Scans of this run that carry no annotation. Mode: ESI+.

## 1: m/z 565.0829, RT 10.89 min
195.0359/999, 371.0537/693
116.9681/626, 329.0068/94
268.9491/70, 310.9961/50
118.9838/43, 89.0602/41
184.8557/32, 372.0581/32
159.0149/31

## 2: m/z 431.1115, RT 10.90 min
116.9681/999, 195.0359/858
237.0827/805, 167.0701/106
92.0210/92, 134.9785/81

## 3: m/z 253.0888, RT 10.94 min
59.0611/999, 116.9681/504
195.0359/454, 108.9268/433
168.9837/327, 132.9629/127
126.9366/78, 150.9553/53
193.0029/44

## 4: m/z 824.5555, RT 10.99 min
184.0731/999, 86.0969/162
824.5567/104, 124.9998/102
60.0815/32

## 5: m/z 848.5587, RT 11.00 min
184.0732/999, 86.0969/202
848.5550/127, 125.0000/101
185.0767/30

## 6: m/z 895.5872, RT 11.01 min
184.0730/999, 86.0969/138
701.5579/132, 124.9998/77

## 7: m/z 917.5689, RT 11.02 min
723.5397/999, 540.4746/812
86.0969/294, 146.9816/285
664.4664/237, 724.5428/181
541.4778/115, 71.0735/47
665.4655/43, 500.4827/34

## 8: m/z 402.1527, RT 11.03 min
374.1466/999, 402.1536/169
241.0941/154, 70.0532/141
173.0206/138, 341.3603/133
83.0609/97, 375.1489/95
198.0508/82, 200.0684/50
216.0631/45, 212.0681/42
257.0891/42, 331.1299/42
84.0686/37, 262.0836/35
69.0454/34, 108.0806/34
105.0704/33, 89.0600/33
303.1092/31

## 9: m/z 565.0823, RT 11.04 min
195.0358/999, 371.0537/649
116.9681/577, 89.0600/138
92.0229/77, 329.0071/70
268.9492/66, 133.0856/61
310.9968/56, 118.9837/37

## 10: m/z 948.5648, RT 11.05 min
184.0731/999, 754.5360/275
86.0969/166, 124.9997/106
755.5392/39

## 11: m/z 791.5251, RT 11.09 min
540.4743/999, 723.5391/910
184.0730/490, 86.0969/455
146.9816/340, 92.0197/223
664.4695/218, 310.3101/215
724.5388/159, 541.4775/137
71.0734/51, 124.9996/47
597.4495/45, 670.2310/38
353.4150/37, 312.6812/35
298.2692/34, 533.5799/32
332.7738/32, 67.0549/31
419.2995/31

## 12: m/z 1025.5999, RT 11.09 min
184.0731/999, 830.5687/201
86.0970/182, 831.5710/174
124.9998/123, 185.0766/52

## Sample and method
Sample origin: Homo sapiens
Acquired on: Q-Exactive MS
Study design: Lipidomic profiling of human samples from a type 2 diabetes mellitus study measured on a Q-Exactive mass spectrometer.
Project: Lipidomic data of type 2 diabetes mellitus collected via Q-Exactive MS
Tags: metabolomics
